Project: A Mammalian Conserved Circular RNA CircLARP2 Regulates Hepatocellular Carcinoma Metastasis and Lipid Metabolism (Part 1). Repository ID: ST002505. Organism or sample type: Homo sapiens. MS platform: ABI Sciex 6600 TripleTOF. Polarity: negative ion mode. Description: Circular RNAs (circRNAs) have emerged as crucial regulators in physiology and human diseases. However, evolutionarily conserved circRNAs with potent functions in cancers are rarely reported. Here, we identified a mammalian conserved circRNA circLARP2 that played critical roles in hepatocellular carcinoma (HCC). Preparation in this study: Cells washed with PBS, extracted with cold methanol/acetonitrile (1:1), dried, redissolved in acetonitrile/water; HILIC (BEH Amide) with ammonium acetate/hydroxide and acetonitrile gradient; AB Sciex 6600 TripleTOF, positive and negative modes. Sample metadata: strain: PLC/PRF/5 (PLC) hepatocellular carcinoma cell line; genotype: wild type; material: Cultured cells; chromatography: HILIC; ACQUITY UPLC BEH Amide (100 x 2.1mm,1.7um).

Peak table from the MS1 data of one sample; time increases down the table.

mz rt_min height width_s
1137.957 17.50 1.5e5 8
1134.885 17.50 1.3e5 8
332.923 17.50 1.2e5 14
1111.940 17.51 3.7e5 7
904.837 17.51 2.0e5 5
919.757 17.53 1.9e5 10
935.774 17.53 1.6e5 5
230.956 17.53 1.3e5 54
1108.872 17.53 9.7e4 7
256.956 17.55 1.9e5 55
249.979 17.57 7.8e5 97
893.740 17.57 1.7e5 10
209.927 17.57 1.5e5 159
285.910 17.57 1.1e5 52
877.753 17.59 5.4e5 8
336.943 17.61 1.0e5 40
894.744 17.62 1.1e5 10
930.853 17.64 2.5e5 5
955.801 17.64 2.1e5 8
918.853 17.66 1.6e5 7
944.869 17.66 9.9e4 13
1125.956 17.68 6.1e5 7
917.785 17.71 2.5e5 8
943.801 17.71 2.2e5 7
299.920 17.73 1.5e5 12
323.222 17.75 1.7e5 10
351.253 17.75 1.4e5 10
303.915 17.75 1.1e5 11
958.884 17.77 3.7e5 6
1174.941 17.77 1.0e5 6
932.869 17.79 3.5e5 5
1086.887 17.79 1.2e5 7
957.816 17.84 6.4e5 8
931.801 17.86 1.1e6 7
905.785 17.86 5.2e5 6
932.869 17.90 2.7e5 6
983.833 17.90 9.8e4 8
921.772 17.90 9.2e4 7
960.899 17.91 2.3e5 12
887.774 17.91 1.5e5 6
861.758 17.91 1.1e5 4
945.817 17.95 1.4e5 7
971.832 17.95 1.1e5 6
889.790 17.97 4.3e5 5
863.774 17.99 3.9e5 4
879.762 17.99 1.2e5 7
853.745 17.99 1.1e5 7
949.803 18.08 1.4e5 6
975.819 18.08 1.2e5 6
959.832 18.10 3.9e5 7
985.848 18.10 3.1e5 7
933.817 18.12 2.2e5 6
961.903 18.12 1.5e5 6
283.265 18.17 2.3e5 58
377.274 18.19 2.3e5 157
917.821 18.19 1.1e5 6
891.806 18.21 1.8e5 6
1013.880 18.26 2.2e5 6
987.864 18.28 1.5e5 6
1003.851 18.28 1.3e5 7
977.835 18.30 1.0e5 7
1041.911 18.47 1.3e5 6
1015.895 18.48 1.4e5 7
1005.867 18.50 1.1e5 7
333.939 18.56 2.0e5 8
296.891 18.56 1.8e5 7
265.952 18.56 1.5e5 10
510.883 18.56 1.4e5 6
446.908 18.56 1.2e5 30
401.927 18.56 1.1e5 7
588.900 18.56 1.1e5 7
323.911 18.56 1.1e5 7
228.903 18.56 1.0e5 7
300.903 18.58 1.5e5 9
232.915 18.58 1.2e5 11
364.879 18.58 9.6e4 7
1262.015 18.63 1.9e5 6
1043.927 18.67 1.0e5 6
510.884 18.78 1.6e5 9
401.927 18.78 1.4e5 9
300.903 18.78 1.3e5 10
364.879 18.78 1.1e5 9
588.900 18.78 1.1e5 10
323.911 18.80 1.2e5 9
255.234 18.89 2.2e5 85
323.222 18.91 2.0e5 63
351.253 18.91 1.7e5 61
379.270 18.93 1.4e5 202
311.170 19.51 5.3e5 192
265.149 19.53 2.6e5 198
312.173 19.79 1.0e5 180
325.186 19.89 5.3e5 194
297.154 19.91 1.9e5 179
339.201 20.00 3.6e5 194
379.158 20.20 9.7e4 150
326.189 20.42 1.1e5 181
288.860 20.51 1.2e5 121
393.173 20.51 9.7e4 150
255.923 20.56 1.1e5 134
313.882 20.56 1.1e5 120
361.165 20.64 1.3e5 181
230.901 20.69 1.1e5 135
225.898 20.73 3.4e5 253
207.837 20.78 2.0e5 135
286.863 20.83 1.2e5 121
205.840 20.85 2.0e5 122
228.903 20.85 1.8e5 135
227.895 20.85 1.3e5 251
215.869 20.91 2.3e5 184
217.866 20.91 1.5e5 182
303.915 20.96 1.5e5 215
239.950 20.98 1.2e5 243
323.911 21.00 2.1e5 125
298.888 21.01 2.3e5 136
208.065 21.03 9.5e4 154
425.867 21.05 1.2e5 43
299.920 21.07 4.3e5 114
391.898 21.07 1.7e5 122
296.891 21.09 3.6e5 134
366.876 21.09 1.7e5 125
357.879 21.09 1.5e5 104
401.080 21.09 9.4e4 16
325.908 21.09 9.1e4 120
432.867 21.10 2.2e5 78
502.852 21.12 1.9e5 14
434.864 21.12 1.5e5 35
367.908 21.14 5.2e5 27
364.879 21.14 2.5e5 124
459.887 21.14 1.5e5 27
570.840 21.14 1.4e5 17
350.947 21.14 9.8e4 82
225.000 21.14 9.4e4 200
374.908 21.16 1.0e6 27
238.932 21.16 7.8e5 141
333.940 21.16 4.4e5 58
401.927 21.16 3.8e5 26
435.896 21.16 3.1e5 18
500.855 21.16 2.6e5 21
568.843 21.16 2.3e5 14
360.976 21.16 2.2e5 30
636.830 21.16 2.1e5 13
292.988 21.16 1.8e5 31
322.894 21.16 1.8e5 109
595.863 21.16 1.6e5 11
527.874 21.16 1.6e5 20
503.884 21.16 1.3e5 13
510.883 21.18 1.0e6 18
442.896 21.18 9.9e5 18
578.871 21.18 9.7e5 17
646.860 21.18 8.0e5 17
469.916 21.18 3.1e5 20
537.905 21.18 3.0e5 19
458.870 21.18 2.5e5 17
265.952 21.18 2.2e5 141
704.818 21.18 2.2e5 17
428.963 21.18 1.9e5 25
638.828 21.18 1.6e5 11
772.806 21.18 1.6e5 20
706.815 21.18 1.5e5 10
800.808 21.18 1.0e5 18
731.836 21.18 9.3e4 17
264.935 21.19 4.3e5 31
662.833 21.19 3.4e5 14
526.857 21.19 3.0e5 14
580.869 21.19 3.0e5 17
730.821 21.19 2.9e5 20
716.845 21.19 2.1e5 17
673.877 21.19 2.0e5 17
496.951 21.19 2.0e5 20
632.926 21.19 1.8e5 20
564.939 21.19 1.7e5 17
560.906 21.19 1.7e5 12
390.884 21.19 1.4e5 43
732.819 21.19 1.4e5 9
663.849 21.19 1.2e5 19
553.876 21.19 1.2e5 28
528.855 21.19 1.1e5 18
466.977 21.19 1.1e5 14
349.914 21.19 9.9e4 27
774.806 21.19 9.9e4 19
788.780 21.19 9.4e4 9
715.851 21.19 9.4e4 15
400.911 21.21 8.6e5 20
332.923 21.21 7.3e5 24
605.892 21.21 3.0e5 15
594.845 21.21 2.9e5 15
798.809 21.21 2.8e5 15
646.942 21.21 2.0e5 12
714.929 21.21 2.0e5 11
402.886 21.21 2.0e5 11
475.889 21.21 1.6e5 25
840.794 21.21 1.6e5 20
331.001 21.21 1.5e5 18
398.989 21.21 1.3e5 16
628.893 21.21 1.3e5 6
404.884 21.21 1.3e5 7
622.897 21.21 1.2e5 12
908.782 21.21 1.2e5 18
236.931 21.21 1.1e5 77
1070.763 21.21 1.0e5 18
460.867 21.21 9.6e4 20
662.917 21.21 9.6e4 11
442.979 21.21 9.3e4 12
536.886 21.23 1.1e6 18
604.874 21.23 1.0e6 18
782.835 21.23 5.5e5 15
439.890 21.23 4.9e5 22
507.878 21.23 3.7e5 21
643.853 21.23 3.0e5 15
356.942 21.23 2.5e5 22
288.954 21.23 2.3e5 20
688.843 21.23 2.2e5 22
866.799 21.23 2.2e5 21
779.829 21.23 2.2e5 14
492.918 21.23 2.1e5 15
782.917 21.23 2.0e5 9
741.864 21.23 1.9e5 16
1080.789 21.23 1.8e5 15
934.787 21.23 1.7e5 18
850.905 21.23 1.6e5 8
426.925 21.23 1.5e5 21
578.955 21.23 1.5e5 12
510.967 21.23 1.4e5 11
339.913 21.23 1.2e5 34
690.884 21.23 1.2e5 16
470.875 21.23 1.2e5 10
341.110 21.23 1.1e5 14
918.893 21.23 1.1e5 10
876.826 21.25 4.7e5 13
850.823 21.25 4.3e5 14
575.865 21.25 2.8e5 17
711.841 21.25 2.6e5 17
424.929 21.25 2.2e5 17
915.805 21.25 1.4e5 11
387.116 21.25 1.4e5 20
621.864 21.25 1.2e5 19
810.844 21.25 1.2e5 16
732.863 21.25 1.2e5 11
552.860 21.25 1.1e5 16
747.841 21.25 1.0e5 12
334.899 21.25 1.0e5 9
263.014 21.25 1.0e5 22
538.885 21.25 1.0e5 22
1038.813 21.25 9.2e4 9
792.864 21.26 1.2e6 13
468.899 21.26 9.2e5 19
860.852 21.26 8.0e5 12
740.850 21.26 7.2e5 15
808.838 21.26 5.8e5 14
944.814 21.26 3.6e5 12
996.828 21.26 3.4e5 9
918.811 21.26 3.1e5 16
694.865 21.26 2.7e5 12
847.816 21.26 1.9e5 14
960.792 21.26 1.8e5 11
762.852 21.26 1.6e5 16
809.852 21.26 1.6e5 14
976.770 21.26 1.6e5 17
825.827 21.26 1.5e5 15
795.803 21.26 1.4e5 12
990.809 21.26 1.4e5 17
983.792 21.26 1.3e5 11
611.864 21.26 1.3e5 16
1132.803 21.26 1.3e5 7
679.852 21.26 1.1e5 15
888.796 21.26 1.1e5 14
659.828 21.26 1.1e5 11
914.800 21.26 1.1e5 14
768.902 21.26 1.0e5 18
606.874 21.26 9.9e4 14
924.838 21.26 9.2e4 6
672.862 21.28 8.7e5 15
582.883 21.28 6.7e5 26
714.847 21.28 6.2e5 16
928.840 21.28 5.6e5 12
453.928 21.28 3.6e5 17
371.902 21.28 3.3e5 50
626.878 21.28 2.6e5 16
1012.802 21.28 2.5e5 11
494.913 21.28 2.0e5 21
892.804 21.28 2.0e5 13
986.798 21.28 1.9e5 14
498.917 21.28 1.7e5 24
902.840 21.28 1.6e5 14
318.953 21.28 1.6e5 17
1028.780 21.28 1.5e5 13
719.863 21.28 1.4e5 12
490.902 21.28 1.3e5 21
938.798 21.28 1.3e5 18
700.914 21.28 1.3e5 17
596.842 21.28 1.3e5 15
664.831 21.28 1.2e5 18
1006.785 21.28 1.1e5 17
935.798 21.28 1.0e5 15
966.815 21.28 1.0e5 9
742.855 21.28 1.0e5 12
617.880 21.28 9.7e4 13
798.893 21.28 9.6e4 10
664.876 21.28 9.1e4 12
630.888 21.30 4.2e5 19
698.876 21.30 3.6e5 17
766.863 21.30 3.4e5 14
562.901 21.30 2.9e5 19
756.830 21.30 2.7e5 19
725.879 21.30 2.1e5 15
1064.815 21.30 2.0e5 9
543.876 21.30 1.8e5 18
844.806 21.30 1.7e5 18
598.856 21.30 1.7e5 23
970.828 21.30 1.7e5 13
830.841 21.30 1.6e5 13
1002.775 21.30 1.4e5 14
912.795 21.30 1.4e5 19
1054.786 21.30 1.3e5 14
642.849 21.30 1.2e5 19
778.825 21.30 1.2e5 15
702.880 21.30 1.2e5 15
886.790 21.30 1.0e5 22
1058.796 21.30 9.9e4 12
710.835 21.30 9.8e4 20
898.828 21.30 9.6e4 14
936.785 21.30 9.5e4 11
680.854 21.30 9.3e4 11
786.847 21.32 3.8e5 17
854.835 21.32 2.7e5 17
824.818 21.32 2.3e5 18
834.852 21.32 2.2e5 14
566.905 21.32 1.8e5 16
770.869 21.32 1.1e5 14
753.827 21.32 9.8e4 15
718.859 21.33 4.4e5 19
343.996 21.33 2.4e5 22
870.809 21.33 1.7e5 16
776.818 21.33 1.7e5 21
896.822 21.33 1.6e5 14
802.822 21.33 1.6e5 20
620.855 21.33 1.5e5 25
846.812 21.33 1.1e5 18
413.891 21.33 9.3e4 29
650.871 21.35 5.1e5 23
922.822 21.35 2.3e5 16
760.846 21.35 2.1e5 22
558.890 21.35 2.0e5 21
734.832 21.35 2.0e5 22
828.834 21.35 1.8e5 17
430.929 21.35 1.8e5 38
666.844 21.35 1.7e5 22
634.892 21.35 1.4e5 15
407.901 21.35 1.1e5 21
752.822 21.35 9.7e4 16
617.854 21.37 1.1e5 21
964.809 21.37 1.1e5 17
822.816 21.41 1.0e5 25
980.784 21.41 9.6e4 19
692.859 21.42 2.2e5 21
640.844 21.42 1.9e5 30
504.868 21.42 1.7e5 45
514.895 21.44 7.1e5 31
556.884 21.44 3.0e5 30
572.855 21.44 2.0e5 32
530.869 21.44 1.8e5 28
708.831 21.44 1.8e5 26
552.873 21.44 1.2e5 14
954.777 21.44 9.3e4 13
404.931 21.46 1.0e5 40
682.830 21.46 1.0e5 21
860.787 21.46 9.9e4 30
814.789 21.46 9.8e4 29
780.831 21.48 1.3e5 23
750.818 21.48 1.1e5 16
624.871 21.50 2.5e5 26
746.803 21.50 9.5e4 32
362.942 21.51 2.9e5 45
754.829 21.51 1.2e5 25
724.816 21.51 1.1e5 25
818.805 21.51 1.0e5 25
792.800 21.51 9.4e4 27
488.896 21.53 2.8e5 34
526.871 21.55 1.4e5 16
610.831 21.55 9.1e4 24
268.955 21.60 1.2e5 40
390.893 21.62 2.2e5 29
458.882 21.62 1.5e5 30
254.918 21.64 6.5e5 33
322.906 21.64 3.2e5 37
294.955 21.64 2.7e5 59
336.943 21.64 1.5e5 29
588.841 21.64 1.3e5 43
614.843 21.64 1.0e5 34
520.852 21.69 1.7e5 45
656.828 21.69 1.2e5 21
260.874 21.73 1.4e5 31
401.080 21.73 1.3e5 68
244.889 21.73 1.0e5 36
232.936 21.75 9.9e4 43
384.876 21.82 2.7e5 51
452.864 21.89 2.0e5 39
316.889 21.91 3.8e5 61
232.923 21.91 1.0e5 31
248.901 21.98 5.4e5 72
310.872 22.00 1.9e5 67
650.811 22.07 1.1e5 30
226.918 22.11 2.4e5 69
446.846 22.11 1.6e5 56
582.823 22.25 1.0e5 80
514.835 22.29 1.3e5 54
289.939 22.38 1.0e5 56
378.859 22.41 1.2e5 62
